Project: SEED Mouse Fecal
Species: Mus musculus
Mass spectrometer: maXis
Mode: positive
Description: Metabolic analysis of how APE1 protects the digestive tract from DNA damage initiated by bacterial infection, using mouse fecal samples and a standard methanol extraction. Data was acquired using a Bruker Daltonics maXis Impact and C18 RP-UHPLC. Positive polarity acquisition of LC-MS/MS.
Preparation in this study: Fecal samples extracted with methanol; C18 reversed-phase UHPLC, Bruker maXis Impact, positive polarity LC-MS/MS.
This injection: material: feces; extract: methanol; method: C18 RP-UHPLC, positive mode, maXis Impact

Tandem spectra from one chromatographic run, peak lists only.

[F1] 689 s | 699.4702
123.041,5
137.057,3
181.080,4
197.075,4
209.077,2
223.094,3
226.950,6
237.109,4
295.149,3
341.153,3
383.203,2
385.182,2
662.441,3
662.945,3
684.455,3
695.966,3
696.206,3
696.459,4
697.326,3
697.611,3
697.817,5
699.470,100

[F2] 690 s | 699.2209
123.041,4
137.057,3
179.103,2
181.083,2
193.081,2
195.097,2
197.078,4
209.075,3
211.094,2
226.950,2
237.106,3
255.119,3
329.156,2
662.696,3
662.948,3
695.973,2
696.218,2
696.465,3
697.371,2
697.559,2
697.618,3
699.219,100

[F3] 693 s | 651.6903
123.040,3
137.056,3
179.104,1
181.083,1
183.057,1
195.097,2
197.079,2
211.091,2
223.094,2
226.950,1
235.127,1
237.109,1
251.125,1
255.121,2
293.136,1
295.152,2
329.154,2
337.161,1
367.206,1
648.444,1
649.446,1
651.690,100

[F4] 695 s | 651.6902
123.041,4
137.056,2
179.066,1
181.082,1
183.064,1
195.097,2
197.078,1
207.099,1
209.078,1
211.095,1
221.110,1
223.092,1
237.108,2
255.121,1
293.134,1
329.152,2
341.155,1
648.433,1
648.771,1
649.328,1
649.439,2
651.689,100

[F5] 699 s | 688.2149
123.040,8
137.057,4
179.066,3
181.082,4
195.097,5
197.077,4
209.072,3
226.951,4
237.105,3
251.125,3
255.116,5
295.149,4
325.156,3
329.154,5
385.180,3
651.938,4
684.960,3
685.432,22
685.567,5
685.619,4
686.435,15
688.213,100

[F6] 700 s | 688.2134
123.040,7
137.055,4
181.081,5
195.097,3
197.077,4
209.079,3
211.092,2
226.951,3
235.124,2
255.118,5
267.118,2
295.151,3
329.154,4
385.180,3
651.690,3
651.941,3
685.346,3
685.434,19
685.575,2
686.439,8
686.656,2
688.213,100

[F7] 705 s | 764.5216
123.041,1
137.056,1
181.082,2
197.079,1
237.108,1
251.125,1
735.743,1
744.843,2
745.173,2
746.497,6
746.750,8
747.001,6
747.251,5
747.500,3
754.347,1
761.511,1
762.479,1
762.632,1
762.705,1
762.771,2
762.925,1
764.522,100

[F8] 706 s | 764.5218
123.041,1
137.056,1
181.082,1
197.077,1
237.109,1
746.498,5
746.750,6
747.000,6
747.250,3
747.341,1
747.505,2
747.751,1
752.477,1
754.485,1
754.628,1
760.919,1
761.054,1
762.492,1
762.640,1
762.769,1
762.919,1
764.521,100

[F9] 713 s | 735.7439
123.042,4
137.056,4
181.081,2
195.097,2
197.078,3
209.077,4
223.090,2
237.105,2
255.120,2
311.145,2
313.159,3
325.159,2
329.154,2
698.972,5
699.218,4
699.473,4
699.726,2
732.481,2
733.405,3
733.480,2
734.219,2
735.745,100

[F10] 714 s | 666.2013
123.041,11
137.056,13
181.081,17
195.097,7
197.076,17
226.950,7
237.109,14
255.121,12
271.114,7
295.149,8
307.151,7
323.144,8
325.158,10
329.159,11
341.157,7
651.687,15
651.942,8
662.696,14
662.948,10
663.198,10
663.444,11
666.201,100

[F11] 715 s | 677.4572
123.041,9
137.057,4
179.069,3
181.084,5
193.081,4
195.099,2
197.077,4
209.078,7
211.091,3
237.108,3
251.122,3
255.117,5
267.119,3
313.162,2
329.154,5
369.187,2
385.183,4
403.189,2
674.195,2
674.451,3
675.443,4
677.458,100

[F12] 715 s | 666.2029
123.039,23
137.055,9
179.066,7
181.083,9
193.082,5
195.098,5
197.078,9
207.096,5
211.092,5
226.950,5
237.106,6
255.119,6
311.146,4
329.153,8
349.198,4
351.175,5
651.693,5
662.694,6
662.946,5
663.192,7
663.447,7
666.199,100

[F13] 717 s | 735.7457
123.042,4
137.058,2
158.963,2
181.080,2
193.082,2
197.076,3
211.092,2
226.952,2
237.108,2
255.120,4
295.147,1
323.147,1
329.157,2
415.190,2
698.967,1
699.220,2
699.471,1
724.494,2
733.363,3
733.477,3
734.220,1
735.745,100

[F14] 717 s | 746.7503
123.041,4
137.055,3
158.961,2
181.081,3
195.097,2
197.078,3
209.079,3
211.094,2
223.091,2
237.107,3
255.118,2
329.157,2
369.189,2
387.196,2
443.221,2
713.732,2
735.742,4
736.232,3
743.483,2
743.601,2
744.353,2
746.752,100

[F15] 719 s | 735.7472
123.041,2
137.056,2
181.084,2
195.099,2
197.077,2
209.078,2
211.093,2
226.950,2
251.124,2
255.116,3
311.146,1
329.155,2
431.187,2
699.226,2
699.481,2
724.493,2
724.739,4
724.990,2
733.133,1
733.343,2
733.479,2
735.746,100

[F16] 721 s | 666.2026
123.041,10
137.056,3
158.962,3
181.083,4
193.081,3
195.096,3
197.077,3
209.078,3
211.090,3
221.113,3
223.092,3
226.949,3
237.108,4
251.126,3
255.121,4
269.130,2
329.154,3
365.195,2
662.947,3
663.195,4
663.451,6
666.202,100

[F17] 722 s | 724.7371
123.041,7
137.058,3
179.067,3
181.083,4
195.097,3
197.078,2
237.108,3
295.153,3
403.194,3
685.436,8
686.433,5
688.216,4
688.465,5
710.474,2
713.476,3
713.723,2
721.331,3
721.492,3
721.738,2
722.064,3
722.227,3
724.738,100

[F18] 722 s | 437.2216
123.041,87
137.056,30
163.073,42
177.087,32
179.066,54
181.084,46
191.102,30
193.082,100
197.077,40
205.082,32
209.078,69
221.111,35
223.092,34
235.094,35
235.129,30
237.111,34
239.089,31
251.124,39
307.144,37
377.227,35
435.225,71
435.311,43

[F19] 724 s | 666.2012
123.041,6
137.056,4
158.962,3
181.083,3
195.097,3
197.078,3
209.075,2
211.092,2
223.093,3
226.950,4
237.108,2
251.123,2
253.104,2
255.118,4
267.119,2
307.152,2
329.156,2
365.193,2
662.942,3
663.192,4
663.449,2
666.200,100

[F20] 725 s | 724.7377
123.041,4
137.058,2
181.082,3
193.084,2
195.101,2
197.077,3
209.078,2
223.094,2
226.949,2
237.108,2
255.117,2
295.149,2
685.432,4
686.432,4
688.214,2
710.466,2
721.498,2
721.720,2
722.239,2
722.476,2
722.886,2
724.738,100

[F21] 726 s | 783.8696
123.041,1
193.083,1
197.078,2
735.995,1
746.496,1
746.754,2
747.003,3
747.252,1
767.369,1
772.262,1
772.371,1
772.518,1
776.375,1
777.991,1
780.266,1
780.527,2
781.522,2
781.745,1
781.879,2
782.114,1
782.153,2
783.870,100

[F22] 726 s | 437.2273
121.061,4
123.040,14
163.070,4
165.052,4
177.089,5
181.084,7
193.083,12
195.096,7
205.084,4
207.099,6
209.077,9
251.088,4
251.120,4
277.138,4
279.155,3
305.132,4
377.230,4
435.186,4
435.226,6
435.268,5
435.306,5
437.233,100

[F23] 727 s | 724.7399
123.040,6
137.057,5
181.081,4
193.080,3
195.096,4
197.077,3
209.080,3
226.951,4
237.109,4
255.118,4
271.112,2
295.151,2
329.155,3
685.435,4
686.437,2
688.213,2
695.863,2
721.481,3
721.975,3
722.274,3
722.468,3
724.738,100

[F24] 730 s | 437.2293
123.041,9
137.060,2
177.091,3
179.066,4
184.888,11
185.888,3
193.084,5
195.096,3
197.077,4
223.090,3
237.111,4
251.123,6
252.876,4
253.102,3
267.124,3
291.153,2
307.148,3
365.195,3
371.165,3
435.222,5
435.322,3
437.233,100
